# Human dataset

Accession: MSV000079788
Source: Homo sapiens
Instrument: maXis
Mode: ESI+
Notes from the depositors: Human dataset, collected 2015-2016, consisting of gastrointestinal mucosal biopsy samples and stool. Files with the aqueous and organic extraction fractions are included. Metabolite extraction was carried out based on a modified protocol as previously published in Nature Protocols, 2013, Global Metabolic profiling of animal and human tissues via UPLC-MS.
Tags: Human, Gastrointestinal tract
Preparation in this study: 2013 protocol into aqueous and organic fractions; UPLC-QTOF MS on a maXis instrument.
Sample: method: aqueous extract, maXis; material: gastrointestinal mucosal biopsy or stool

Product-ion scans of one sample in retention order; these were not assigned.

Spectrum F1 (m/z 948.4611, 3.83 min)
129.1008 : 8;
187.0708 : 8;
217.0797 : 9;
227.0657 : 42;
228.0691 : 8;
245.0774 : 28;
258.1066 : 8;
288.1151 : 25;
301.1503 : 22;
316.1124 : 100;
317.1146 : 17;
387.1495 : 68;
388.1542 : 21;
486.2168 : 11

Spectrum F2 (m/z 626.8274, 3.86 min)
110.0717 : 22;
129.1012 : 24;
136.0742 : 32;
148.0578 : 18;
159.0901 : 35;
173.1273 : 18;
237.1221 : 100;
238.1250 : 14;
265.1180 : 27;
334.1373 : 16;
352.1463 : 19;
542.0074 : 14;
623.0284 : 27;
624.0328 : 93

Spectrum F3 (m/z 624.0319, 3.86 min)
393.9695 : 3;
413.9749 : 2;
455.9855 : 3;
475.9915 : 2;
477.9878 : 5;
540.0049 : 11;
558.0150 : 3;
622.0285 : 100

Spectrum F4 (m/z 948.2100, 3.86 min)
169.0983 : 11;
187.0656 : 11;
189.0915 : 13;
223.1083 : 11;
227.0673 : 17;
245.0759 : 40;
258.1053 : 10;
288.1198 : 26;
301.1502 : 21;
316.1137 : 100;
317.1184 : 29;
387.1494 : 43;
388.1543 : 10;
486.2149 : 14

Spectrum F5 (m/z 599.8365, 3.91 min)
127.0859 : 55;
141.0666 : 38;
143.1162 : 34;
147.1109 : 49;
155.0823 : 65;
169.1325 : 39;
197.1271 : 36;
198.0866 : 34;
217.0815 : 53;
248.1593 : 100;
413.2005 : 59;
443.7621 : 37;
492.2892 : 80;
492.7930 : 40

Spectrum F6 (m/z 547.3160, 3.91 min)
129.1012 : 100;
158.0904 : 39;
171.1107 : 48;
175.1191 : 60;
198.1231 : 42;
201.1221 : 40;
226.1179 : 95;
228.1698 : 29;
245.1236 : 68;
325.1850 : 59;
361.2168 : 38;
490.2577 : 51;
491.2597 : 29;
495.2530 : 29

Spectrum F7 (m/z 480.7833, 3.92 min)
103.0526 : 12;
120.0806 : 100;
158.0932 : 19;
165.1020 : 22;
175.1182 : 20;
185.1258 : 12;
186.0881 : 14;
257.1593 : 11;
274.1852 : 12;
276.1317 : 14;
297.1197 : 10;
299.1696 : 15;
382.2055 : 10;
387.2699 : 22

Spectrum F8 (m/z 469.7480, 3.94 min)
110.0706 : 87;
120.0793 : 85;
129.1018 : 20;
141.0988 : 26;
147.1131 : 21;
169.0958 : 43;
176.1064 : 23;
209.1005 : 39;
226.1169 : 18;
249.1221 : 23;
262.1328 : 40;
280.1401 : 100;
296.1370 : 19;
393.2202 : 23

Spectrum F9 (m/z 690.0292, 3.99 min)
104.0518 : 42;
129.1018 : 59;
155.0804 : 62;
189.0843 : 77;
199.1449 : 56;
201.1219 : 41;
217.0787 : 44;
217.1345 : 46;
218.1472 : 35;
229.1144 : 38;
240.1331 : 32;
254.1483 : 100;
353.2167 : 35;
602.0250 : 44

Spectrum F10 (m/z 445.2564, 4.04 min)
110.0707 : 90;
129.1016 : 58;
143.0813 : 100;
147.1123 : 40;
173.1252 : 27;
185.0911 : 58;
187.1062 : 27;
191.0841 : 59;
213.0857 : 66;
223.1539 : 45;
226.1540 : 35;
251.1502 : 36;
312.1563 : 22;
427.1781 : 46

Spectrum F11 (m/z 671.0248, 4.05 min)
101.0706 : 32;
129.1034 : 52;
204.1312 : 78;
213.0863 : 39;
226.1563 : 32;
400.2562 : 60;
427.2664 : 30;
457.2729 : 100;
516.2582 : 52;
587.2933 : 41;
604.3203 : 32;
622.0286 : 30;
623.0290 : 50;
657.3912 : 45

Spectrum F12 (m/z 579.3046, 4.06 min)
110.0713 : 42;
120.0792 : 100;
129.1015 : 62;
130.1025 : 31;
136.0766 : 41;
173.0495 : 35;
187.1085 : 46;
226.1176 : 31;
226.1541 : 62;
227.1000 : 39;
325.2213 : 32;
340.1446 : 36;
367.1994 : 33;
400.1597 : 35

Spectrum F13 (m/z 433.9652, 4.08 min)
110.0715 : 100;
120.0794 : 65;
129.1002 : 47;
136.0750 : 49;
147.1137 : 26;
155.1195 : 40;
183.1482 : 35;
201.1216 : 25;
209.0998 : 29;
235.1229 : 56;
255.1413 : 49;
256.1506 : 28;
288.1327 : 29;
365.2168 : 28

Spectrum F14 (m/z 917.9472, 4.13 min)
120.0814 : 28;
166.0613 : 15;
207.1259 : 17;
235.1168 : 28;
237.1214 : 77;
265.1163 : 100;
382.1847 : 14;
412.1878 : 15;
663.3295 : 17;
711.8585 : 44;
712.3546 : 38;
785.3935 : 16;
785.8922 : 23;
917.9452 : 71

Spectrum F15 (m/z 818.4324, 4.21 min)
211.1432 : 60;
213.0858 : 33;
241.0813 : 27;
259.0880 : 26;
282.1814 : 36;
342.1326 : 100;
343.1273 : 41;
360.1342 : 44;
413.1674 : 60;
414.1687 : 38;
431.1720 : 37;
444.2463 : 31;
612.3285 : 57;
714.3474 : 26

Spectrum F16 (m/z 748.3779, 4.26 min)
155.0787 : 8;
172.1062 : 16;
185.0919 : 7;
203.1019 : 100;
204.1059 : 9;
213.0865 : 8;
226.1181 : 8;
283.1383 : 15;
318.1294 : 12;
389.1947 : 7;
396.2225 : 15;
544.3190 : 7;
564.2745 : 12;
730.3854 : 11

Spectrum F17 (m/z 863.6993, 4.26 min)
129.1020 : 19;
171.1144 : 14;
173.1275 : 100;
174.1309 : 20;
183.1480 : 30;
201.1216 : 44;
211.1415 : 24;
212.1014 : 13;
243.1076 : 17;
259.0905 : 21;
272.1590 : 49;
342.2119 : 17;
373.2077 : 23;
453.2429 : 20

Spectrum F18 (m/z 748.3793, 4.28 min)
115.0853 : 5;
155.0808 : 9;
172.1074 : 13;
185.0913 : 7;
203.1016 : 100;
204.1038 : 9;
213.0852 : 5;
226.1173 : 14;
283.1382 : 14;
318.1286 : 14;
396.2224 : 13;
507.2537 : 7;
564.2760 : 12;
730.3867 : 7

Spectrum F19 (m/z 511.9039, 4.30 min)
110.0704 : 60;
127.0880 : 34;
155.0807 : 59;
197.1236 : 42;
203.1019 : 31;
212.1391 : 32;
226.1181 : 34;
235.1147 : 30;
366.2118 : 32;
397.6916 : 31;
398.6701 : 37;
453.1982 : 100;
453.7010 : 41;
463.2619 : 43

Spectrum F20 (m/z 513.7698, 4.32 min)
110.0688 : 63;
127.0858 : 86;
155.0788 : 100;
156.0801 : 43;
172.1057 : 51;
197.1263 : 57;
201.1227 : 46;
207.1161 : 43;
213.0869 : 42;
235.1135 : 58;
269.1600 : 55;
361.2020 : 41;
366.2140 : 40;
461.1817 : 44

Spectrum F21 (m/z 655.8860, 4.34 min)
129.1013 : 65;
143.1178 : 28;
183.1485 : 24;
228.1337 : 44;
262.1361 : 50;
266.1472 : 39;
284.1585 : 34;
294.1433 : 75;
312.1543 : 100;
327.1992 : 34;
355.1946 : 31;
383.1889 : 100;
469.3131 : 27;
655.8896 : 55

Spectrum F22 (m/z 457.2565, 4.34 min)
110.0707 : 78;
120.0810 : 52;
129.1013 : 66;
143.0808 : 100;
147.1103 : 37;
185.0923 : 40;
191.0846 : 41;
213.0867 : 53;
223.1555 : 42;
226.1533 : 47;
235.1059 : 63;
251.1484 : 30;
263.1007 : 36;
283.1752 : 32

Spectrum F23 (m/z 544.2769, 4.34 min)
120.0794 : 83;
129.1015 : 39;
130.0879 : 25;
147.1109 : 52;
148.0416 : 25;
181.0979 : 40;
203.1171 : 84;
207.1146 : 26;
226.1545 : 25;
230.1471 : 32;
267.1148 : 100;
295.1103 : 25;
316.2010 : 26;
446.2593 : 100

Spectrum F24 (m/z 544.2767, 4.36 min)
110.0711 : 34;
120.0801 : 71;
127.0858 : 37;
129.0998 : 65;
130.0850 : 32;
171.1098 : 32;
203.1152 : 100;
248.1586 : 54;
267.1151 : 81;
316.2007 : 52;
359.1952 : 36;
428.2476 : 40;
446.2567 : 83;
447.2585 : 32

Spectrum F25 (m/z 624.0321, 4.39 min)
393.9698 : 3;
455.9860 : 3;
475.9921 : 3;
477.9879 : 5;
540.0046 : 12;
558.0150 : 4;
622.0291 : 100

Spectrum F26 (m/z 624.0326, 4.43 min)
393.9694 : 3;
455.9864 : 2;
475.9910 : 3;
477.9874 : 4;
540.0050 : 11;
558.0147 : 4;
622.0288 : 100;
624.0304 : 3

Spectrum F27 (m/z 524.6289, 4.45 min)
110.0698 : 25;
120.0802 : 100;
129.1015 : 65;
130.1002 : 22;
136.0723 : 19;
159.1122 : 31;
175.1186 : 18;
187.1069 : 28;
201.1217 : 26;
215.1029 : 17;
223.1544 : 21;
233.1649 : 54;
234.1723 : 17;
251.1491 : 20

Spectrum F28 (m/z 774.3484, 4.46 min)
126.0569 : 24;
129.0994 : 22;
130.1049 : 32;
158.0444 : 41;
159.0957 : 25;
203.0641 : 23;
215.1388 : 23;
231.0589 : 72;
273.0719 : 35;
388.0960 : 100;
473.1860 : 34;
501.1798 : 56;
572.2145 : 25;
645.2745 : 25

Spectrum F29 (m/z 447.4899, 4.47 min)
127.0862 : 31;
129.1015 : 63;
130.0854 : 50;
147.1128 : 22;
155.0828 : 28;
173.1281 : 39;
187.1073 : 36;
201.0704 : 22;
201.1216 : 100;
213.0867 : 57;
219.0783 : 30;
226.1543 : 30;
283.1761 : 22;
314.1513 : 24

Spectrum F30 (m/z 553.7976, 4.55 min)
110.0698 : 22;
120.0788 : 32;
129.1016 : 77;
147.1109 : 24;
201.1205 : 29;
215.0974 : 24;
217.1327 : 37;
244.1645 : 100;
245.1305 : 46;
261.1545 : 25;
331.1989 : 37;
418.2252 : 26;
488.2863 : 26;
531.3098 : 27

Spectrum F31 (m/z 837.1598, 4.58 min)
101.0702 : 24;
105.0663 : 21;
110.0699 : 32;
156.0758 : 55;
197.1263 : 20;
199.0693 : 29;
200.0750 : 16;
213.0851 : 42;
216.0972 : 100;
324.1172 : 22;
327.1266 : 16;
344.1540 : 53;
397.2268 : 20;
548.2498 : 22

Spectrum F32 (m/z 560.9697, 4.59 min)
110.0715 : 33;
120.0797 : 22;
129.1004 : 21;
146.0610 : 24;
159.0912 : 15;
166.0612 : 18;
188.0715 : 100;
189.0764 : 17;
205.0963 : 20;
220.1057 : 15;
237.1350 : 47;
238.1319 : 14;
350.2120 : 22;
451.2620 : 14

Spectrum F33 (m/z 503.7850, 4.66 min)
127.0878 : 41;
129.1012 : 100;
130.1026 : 23;
155.0811 : 33;
169.1322 : 44;
175.1171 : 39;
187.1043 : 29;
189.0906 : 26;
197.1289 : 46;
217.0797 : 22;
230.1479 : 44;
330.1626 : 25;
413.2021 : 29;
415.2538 : 28

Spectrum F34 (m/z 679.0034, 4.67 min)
110.0711 : 37;
120.0793 : 76;
129.1014 : 100;
147.1100 : 26;
155.0789 : 32;
197.1290 : 26;
201.1190 : 28;
207.1114 : 71;
208.1089 : 39;
217.0958 : 26;
244.1622 : 83;
284.1354 : 30;
430.2430 : 30;
588.3183 : 26

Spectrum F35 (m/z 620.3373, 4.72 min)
287.9449 : 7;
289.9415 : 8;
331.9526 : 13;
351.9584 : 12;
393.9693 : 24;
413.9774 : 13;
415.9718 : 17;
455.9851 : 15;
457.9827 : 7;
475.9913 : 22;
477.9868 : 52;
540.0052 : 100;
541.0070 : 11;
558.0144 : 30

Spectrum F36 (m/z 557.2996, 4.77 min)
110.0706 : 60;
120.0791 : 100;
129.1018 : 23;
171.1113 : 36;
185.1636 : 53;
207.1085 : 15;
209.1017 : 29;
213.1603 : 20;
223.1530 : 15;
235.1071 : 17;
260.0845 : 20;
260.1944 : 16;
270.1811 : 20;
366.1745 : 21

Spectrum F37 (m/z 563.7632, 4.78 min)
120.0821 : 31;
136.0755 : 48;
138.0668 : 21;
162.1022 : 19;
166.0619 : 30;
173.1251 : 18;
174.0941 : 19;
201.1236 : 26;
229.1162 : 23;
235.1174 : 39;
237.1233 : 100;
238.1240 : 21;
382.1848 : 41;
400.1552 : 22

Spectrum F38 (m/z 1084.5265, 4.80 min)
105.0648 : 56;
129.0678 : 24;
156.0752 : 34;
199.0685 : 40;
216.0954 : 100;
233.1227 : 28;
243.1283 : 23;
324.1227 : 27;
344.1541 : 72;
345.1578 : 29;
380.1664 : 30;
627.2708 : 34;
694.3230 : 47;
1084.5320 : 41

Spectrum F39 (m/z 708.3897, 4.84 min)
120.0796 : 90;
129.1017 : 63;
130.0624 : 18;
159.0914 : 16;
171.1094 : 18;
213.0904 : 25;
216.1323 : 29;
226.1575 : 16;
233.1648 : 100;
234.1663 : 29;
258.1383 : 16;
261.1587 : 67;
357.1713 : 17;
502.2598 : 16

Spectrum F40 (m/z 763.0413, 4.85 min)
110.0731 : 29;
120.0799 : 100;
129.1004 : 60;
201.1228 : 25;
203.1005 : 25;
226.1537 : 32;
267.1462 : 49;
295.1446 : 36;
312.1520 : 39;
602.0145 : 28;
677.9526 : 31;
682.3879 : 25;
695.9767 : 27;
739.9622 : 32

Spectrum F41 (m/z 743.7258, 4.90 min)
129.1012 : 73;
131.0815 : 31;
159.0770 : 62;
186.1245 : 38;
201.1233 : 35;
258.1456 : 49;
313.1471 : 30;
341.1825 : 33;
372.2035 : 40;
412.2184 : 54;
416.2600 : 31;
471.2643 : 34;
602.3268 : 46;
659.3454 : 100

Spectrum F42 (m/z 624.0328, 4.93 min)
393.9688 : 3;
455.9862 : 2;
475.9923 : 3;
477.9879 : 4;
540.0045 : 13;
558.0148 : 4;
622.0287 : 100;
624.0302 : 2

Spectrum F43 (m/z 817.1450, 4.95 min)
105.0662 : 26;
110.0707 : 28;
156.0760 : 42;
199.1080 : 21;
213.0863 : 34;
216.0979 : 100;
240.0950 : 20;
256.1435 : 27;
275.1240 : 24;
284.1406 : 24;
327.1263 : 24;
344.1516 : 37;
548.2570 : 27;
605.2755 : 44

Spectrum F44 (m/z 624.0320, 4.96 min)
393.9690 : 3;
455.9855 : 2;
475.9930 : 3;
477.9874 : 5;
540.0048 : 11;
558.0153 : 4;
622.0286 : 100;
624.0333 : 2

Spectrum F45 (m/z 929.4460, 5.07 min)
129.1017 : 17;
201.1229 : 29;
227.1076 : 13;
229.1174 : 52;
256.1398 : 29;
284.1339 : 28;
358.1590 : 100;
359.1621 : 15;
693.8254 : 21;
694.3251 : 44;
694.8365 : 13;
695.3376 : 26;
750.3672 : 14;
929.4579 : 15

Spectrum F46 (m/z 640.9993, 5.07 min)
129.1007 : 100;
132.1017 : 26;
159.0930 : 53;
171.0747 : 22;
183.1126 : 23;
201.1210 : 47;
213.0841 : 23;
226.1173 : 26;
228.1294 : 25;
237.1358 : 26;
244.1301 : 27;
284.1253 : 28;
497.3188 : 24;
602.0197 : 52

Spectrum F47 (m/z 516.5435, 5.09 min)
129.1013 : 100;
136.0751 : 71;
143.0780 : 27;
157.1306 : 24;
173.1280 : 58;
187.1067 : 27;
201.1223 : 32;
237.1220 : 27;
244.1287 : 23;
258.1440 : 31;
276.1559 : 29;
279.0972 : 23;
336.1154 : 25;
490.2464 : 25

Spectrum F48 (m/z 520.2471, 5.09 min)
110.0695 : 46;
120.0784 : 48;
132.0781 : 31;
136.0756 : 69;
166.0607 : 29;
174.0878 : 26;
192.1011 : 24;
207.1199 : 20;
215.1405 : 20;
235.1158 : 84;
237.1213 : 100;
257.1389 : 20;
265.1147 : 23;
285.1329 : 27

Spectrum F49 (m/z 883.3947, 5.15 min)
120.0798 : 33;
129.1009 : 76;
136.0725 : 38;
158.0420 : 29;
183.1470 : 23;
226.1561 : 29;
227.1019 : 27;
388.0960 : 100;
473.1851 : 23;
501.1832 : 52;
572.2155 : 62;
643.2574 : 36;
644.2640 : 37;
756.3361 : 24

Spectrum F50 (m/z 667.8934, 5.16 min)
102.0539 : 5;
120.0811 : 5;
129.1015 : 15;
136.0723 : 5;
169.1345 : 5;
177.1080 : 5;
185.0901 : 6;
199.1749 : 5;
201.1216 : 7;
226.1519 : 5;
540.0099 : 12;
622.0265 : 100;
623.0292 : 17;
624.0461 : 5

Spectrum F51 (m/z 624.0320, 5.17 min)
331.9525 : 2;
393.9685 : 3;
413.9761 : 2;
415.9714 : 2;
455.9882 : 2;
475.9915 : 3;
477.9884 : 5;
540.0048 : 14;
558.0148 : 4;
622.0287 : 100

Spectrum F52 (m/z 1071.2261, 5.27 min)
104.0538 : 15;
129.1038 : 25;
149.0767 : 18;
187.1470 : 32;
215.1420 : 30;
232.1139 : 17;
243.0805 : 15;
243.1368 : 16;
260.1100 : 100;
300.1245 : 15;
344.1846 : 18;
373.1951 : 39;
401.1733 : 21;
520.2632 : 17

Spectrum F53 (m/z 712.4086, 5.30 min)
104.0560 : 20;
110.0759 : 19;
120.0850 : 17;
129.1067 : 100;
136.0807 : 32;
186.1317 : 24;
187.1513 : 34;
201.1303 : 19;
215.1478 : 22;
240.1059 : 20;
258.1182 : 16;
260.1157 : 63;
300.1304 : 17;
373.2004 : 17

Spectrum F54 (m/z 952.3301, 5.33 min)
102.0576 : 16;
104.0562 : 17;
129.1059 : 60;
149.0787 : 20;
186.1290 : 14;
187.1488 : 55;
201.1297 : 17;
215.1457 : 29;
260.1154 : 100;
261.1199 : 14;
300.1282 : 21;
373.2012 : 39;
401.1794 : 16;
725.9497 : 14

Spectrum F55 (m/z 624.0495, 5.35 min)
331.9613 : 2;
393.9813 : 4;
413.9890 : 2;
415.9837 : 2;
455.9983 : 3;
476.0058 : 3;
478.0026 : 5;
540.0208 : 12;
558.0308 : 4;
622.0472 : 100;
624.0517 : 2

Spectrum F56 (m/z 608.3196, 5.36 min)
110.0736 : 68;
129.1055 : 75;
156.0797 : 100;
173.1339 : 19;
213.0932 : 26;
215.1415 : 36;
267.1175 : 28;
271.1102 : 30;
296.2059 : 18;
328.1337 : 29;
439.2443 : 18;
457.1864 : 20;
467.2392 : 52;
596.2865 : 37

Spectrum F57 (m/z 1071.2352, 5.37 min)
102.0586 : 29;
104.0555 : 25;
129.1053 : 62;
201.1272 : 22;
215.1431 : 30;
229.1221 : 23;
243.1437 : 22;
260.1132 : 100;
344.1876 : 37;
358.1702 : 22;
373.2020 : 66;
383.1677 : 26;
492.2762 : 21;
909.8771 : 32

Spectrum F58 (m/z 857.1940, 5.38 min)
102.0584 : 30;
104.0559 : 30;
129.1056 : 100;
136.0799 : 27;
149.0779 : 39;
187.1484 : 73;
215.1460 : 39;
243.0849 : 42;
243.1385 : 46;
260.1122 : 97;
300.1281 : 27;
373.2013 : 51;
383.1684 : 42;
726.4514 : 27

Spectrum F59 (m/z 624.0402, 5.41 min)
393.9750 : 3;
415.9778 : 2;
455.9925 : 3;
475.9989 : 3;
477.9949 : 5;
540.0127 : 14;
558.0234 : 4;
622.0377 : 100

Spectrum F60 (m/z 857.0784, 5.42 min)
104.0532 : 31;
110.0716 : 48;
120.0827 : 32;
129.1032 : 100;
136.0750 : 36;
149.0771 : 38;
187.1453 : 62;
201.1250 : 38;
215.1418 : 30;
229.1194 : 32;
244.0952 : 28;
260.1077 : 66;
344.1845 : 32;
373.1939 : 44

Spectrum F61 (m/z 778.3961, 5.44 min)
104.0523 : 34;
120.0786 : 29;
129.1010 : 100;
136.0743 : 65;
143.1178 : 30;
159.0949 : 37;
186.1261 : 29;
187.1431 : 68;
201.1222 : 37;
215.1388 : 30;
240.1307 : 36;
260.1024 : 50;
284.1292 : 35;
725.9284 : 32

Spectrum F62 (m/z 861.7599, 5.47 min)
110.0699 : 89;
120.0808 : 44;
129.1012 : 41;
136.0755 : 60;
147.1121 : 38;
157.0962 : 43;
209.1022 : 45;
248.1589 : 73;
266.1238 : 35;
337.1973 : 88;
365.1915 : 73;
436.2294 : 88;
446.2586 : 96;
861.7594 : 100

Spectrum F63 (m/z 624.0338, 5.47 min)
393.9696 : 3;
415.9705 : 2;
455.9861 : 3;
475.9908 : 3;
477.9881 : 5;
540.0051 : 12;
558.0157 : 4;
622.0291 : 100

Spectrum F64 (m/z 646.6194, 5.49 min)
110.0788 : 59;
120.0885 : 60;
129.1108 : 19;
136.0848 : 100;
147.1222 : 27;
209.1168 : 21;
248.1766 : 50;
266.1421 : 29;
337.2202 : 25;
349.2303 : 20;
365.2180 : 24;
436.2600 : 19;
446.2904 : 45;
622.3351 : 25

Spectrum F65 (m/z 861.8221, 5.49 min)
110.0782 : 96;
120.0887 : 60;
129.1096 : 27;
136.0846 : 37;
147.1223 : 52;
181.1162 : 27;
209.1163 : 41;
248.1766 : 87;
337.2197 : 91;
365.2174 : 83;
408.2617 : 46;
436.2583 : 37;
446.2891 : 80;
861.8238 : 100

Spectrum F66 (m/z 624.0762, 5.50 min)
331.9750 : 2;
393.9969 : 3;
456.0168 : 3;
476.0256 : 2;
478.0210 : 5;
540.0415 : 11;
558.0540 : 4;
622.0723 : 100;
624.0743 : 2

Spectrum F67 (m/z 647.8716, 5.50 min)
110.0784 : 48;
120.0885 : 42;
129.1106 : 22;
130.0943 : 15;
136.0844 : 100;
147.1225 : 24;
209.1167 : 30;
248.1774 : 36;
266.1424 : 21;
337.2202 : 23;
349.2314 : 20;
365.2166 : 21;
446.2899 : 46;
622.3355 : 32

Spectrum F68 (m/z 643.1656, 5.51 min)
110.0874 : 61;
120.0986 : 48;
129.1210 : 27;
136.0956 : 100;
147.1344 : 32;
201.1165 : 21;
209.1337 : 37;
248.1966 : 58;
266.1637 : 32;
337.2465 : 34;
365.2465 : 24;
372.2309 : 21;
446.3257 : 74;
608.3670 : 34

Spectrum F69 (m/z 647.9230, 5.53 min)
110.0864 : 72;
120.0977 : 49;
136.0961 : 100;
147.1348 : 26;
201.1172 : 25;
209.1344 : 29;
248.1974 : 29;
266.1634 : 29;
337.2097 : 27;
337.2483 : 24;
365.2464 : 32;
446.3267 : 42;
447.3260 : 26;
622.3853 : 35

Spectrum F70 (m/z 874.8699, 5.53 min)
110.0871 : 52;
129.1212 : 100;
136.0946 : 85;
159.1127 : 61;
169.1570 : 69;
185.1897 : 39;
197.1589 : 55;
201.1509 : 36;
211.1727 : 47;
226.1887 : 54;
245.1111 : 36;
251.1404 : 44;
312.1979 : 42;
423.2908 : 39

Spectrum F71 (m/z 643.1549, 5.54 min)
102.0677 : 29;
110.0854 : 83;
120.0962 : 70;
136.0937 : 100;
147.1312 : 31;
181.1274 : 29;
209.1304 : 32;
248.1927 : 64;
266.1592 : 39;
337.2419 : 36;
365.2402 : 31;
372.2244 : 29;
446.3180 : 71;
608.3575 : 37

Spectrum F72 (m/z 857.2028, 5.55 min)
110.0851 : 89;
120.0946 : 54;
129.1181 : 51;
136.0934 : 37;
181.1283 : 37;
209.1311 : 38;
248.1920 : 100;
266.1584 : 33;
337.2414 : 53;
365.2397 : 94;
408.2878 : 34;
436.2864 : 67;
446.3181 : 99;
857.2049 : 69

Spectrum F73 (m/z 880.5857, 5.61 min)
120.0787 : 54;
129.1018 : 100;
136.0748 : 64;
159.0891 : 27;
159.1123 : 22;
171.1099 : 23;
187.1054 : 27;
216.1332 : 23;
228.1287 : 26;
231.1023 : 27;
298.1396 : 23;
356.1950 : 23;
676.3538 : 22;
875.4976 : 23

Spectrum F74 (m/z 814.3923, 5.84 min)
110.0697 : 55;
120.0797 : 90;
129.1017 : 53;
136.0733 : 31;
171.1110 : 64;
185.0899 : 31;
199.1058 : 59;
221.1136 : 57;
266.1228 : 26;
282.1429 : 28;
300.1581 : 24;
318.1648 : 100;
337.1975 : 27;
365.1919 : 36

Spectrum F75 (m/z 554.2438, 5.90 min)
120.0824 : 9;
155.0921 : 8;
332.1273 : 8;
334.1808 : 7;
339.2178 : 6;
389.7823 : 6;
395.1733 : 7;
418.7371 : 6;
462.1423 : 7;
463.1513 : 6;
519.2180 : 8;
536.2263 : 20;
537.2304 : 12;
554.2453 : 100

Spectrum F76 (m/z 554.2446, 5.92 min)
110.0708 : 16;
129.0979 : 15;
129.1138 : 10;
130.0913 : 10;
148.0013 : 13;
213.1219 : 8;
224.0446 : 9;
227.1826 : 9;
240.1404 : 10;
478.2405 : 10;
519.2090 : 11;
536.2378 : 17;
537.2506 : 18;
554.2428 : 100

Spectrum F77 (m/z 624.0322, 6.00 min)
393.9691 : 3;
413.9753 : 2;
455.9857 : 3;
475.9921 : 4;
477.9884 : 5;
540.0052 : 12;
558.0143 : 4;
622.0297 : 100;
624.0330 : 3

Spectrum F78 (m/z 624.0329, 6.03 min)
393.9700 : 3;
413.9759 : 2;
455.9857 : 2;
475.9915 : 3;
477.9884 : 4;
540.0052 : 11;
558.0140 : 3;
622.0294 : 100;
624.0331 : 2

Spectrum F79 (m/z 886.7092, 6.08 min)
104.0521 : 16;
120.0809 : 26;
129.1010 : 24;
136.0748 : 34;
159.0910 : 21;
199.1804 : 54;
200.1834 : 18;
213.0878 : 29;
226.1538 : 28;
227.1743 : 100;
326.2431 : 30;
425.3088 : 17;
471.3297 : 24;
578.3188 : 17

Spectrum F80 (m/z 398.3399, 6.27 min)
115.9604 : 24;
117.9610 : 7;
131.9777 : 6;
142.9976 : 5;
187.9470 : 5;
228.9779 : 5;
246.9214 : 7;
265.9402 : 5;
267.9375 : 7;
295.9726 : 4;
309.9519 : 5;
327.9855 : 12;
373.9656 : 6;
398.3392 : 100

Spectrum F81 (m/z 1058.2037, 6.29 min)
120.0799 : 32;
168.0651 : 29;
229.0808 : 27;
300.1571 : 35;
342.1648 : 32;
411.1845 : 100;
412.1866 : 34;
429.1999 : 52;
524.2720 : 53;
613.3167 : 26;
622.0239 : 29;
799.3802 : 28;
1015.5207 : 31;
1016.0305 : 49

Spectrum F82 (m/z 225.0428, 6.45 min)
151.0237 : 7;
164.9848 : 6;
169.0363 : 5;
180.9803 : 6;
191.0005 : 53;
191.9992 : 15;
192.9966 : 14;
196.9748 : 7;
207.0316 : 54;
208.0326 : 13;
209.0117 : 71;
210.0113 : 20;
211.0091 : 13;
225.0422 : 100

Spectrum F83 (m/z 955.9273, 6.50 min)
120.0810 : 100;
129.1016 : 66;
136.0758 : 46;
159.0907 : 68;
166.0605 : 49;
226.1521 : 59;
229.1145 : 44;
237.1328 : 78;
284.1237 : 59;
309.1170 : 46;
350.2162 : 49;
451.2705 : 74;
578.3131 : 44;
622.0252 : 47

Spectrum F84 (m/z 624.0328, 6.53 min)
331.9524 : 2;
393.9705 : 4;
413.9767 : 3;
415.9715 : 2;
455.9857 : 3;
475.9916 : 3;
477.9880 : 5;
540.0054 : 13;
558.0156 : 5;
622.0296 : 100

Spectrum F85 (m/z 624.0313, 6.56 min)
393.9700 : 4;
413.9763 : 2;
455.9872 : 3;
475.9922 : 3;
477.9887 : 5;
540.0056 : 12;
558.0158 : 4;
622.0296 : 100;
624.0313 : 3

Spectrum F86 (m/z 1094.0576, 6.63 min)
102.0570 : 38;
120.0804 : 62;
129.1014 : 100;
173.1276 : 38;
237.1332 : 36;
242.1464 : 54;
285.1490 : 35;
356.1462 : 39;
706.6552 : 35;
716.4463 : 57;
804.0665 : 35;
823.5140 : 39;
824.0056 : 63;
1047.5869 : 36

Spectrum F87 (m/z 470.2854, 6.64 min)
112.0384 : 10;
140.1502 : 13;
141.9585 : 13;
160.9998 : 14;
225.9353 : 11;
278.9751 : 11;
296.0925 : 12;
297.0305 : 12;
315.0397 : 12;
377.8010 : 11;
393.2086 : 11;
413.2765 : 11;
454.2949 : 17;
470.2835 : 100

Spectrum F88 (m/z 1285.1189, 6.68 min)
115.0827 : 24;
120.0796 : 95;
129.1006 : 100;
136.0760 : 38;
226.1158 : 26;
259.1053 : 25;
284.1213 : 31;
630.4166 : 28;
823.5045 : 36;
824.0109 : 25;
840.3828 : 24;
940.0566 : 26;
996.5700 : 26;
1047.5885 : 30

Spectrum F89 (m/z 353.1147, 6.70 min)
102.9937 : 6;
111.9992 : 7;
121.0044 : 8;
130.0097 : 11;
139.0147 : 6;
149.0230 : 19;
167.9965 : 21;
177.0017 : 33;
186.0072 : 53;
195.0126 : 100;
204.0179 : 38;
209.0279 : 8;
223.0434 : 14;
251.0217 : 6

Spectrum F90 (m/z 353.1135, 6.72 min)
102.9936 : 6;
111.9991 : 7;
121.0037 : 8;
130.0092 : 11;
139.0144 : 6;
149.0226 : 15;
167.9959 : 18;
177.0010 : 27;
186.0063 : 47;
195.0119 : 100;
204.0169 : 33;
207.0320 : 5;
209.0272 : 7;
223.0427 : 12

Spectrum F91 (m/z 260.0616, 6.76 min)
102.9928 : 34;
111.9993 : 30;
121.0038 : 14;
121.0271 : 18;
130.0090 : 44;
139.0141 : 45;
149.0226 : 100;
158.0119 : 16;
163.0070 : 16;
167.9959 : 27;
177.0001 : 19;
186.0059 : 44;
195.0115 : 98;
204.0173 : 31
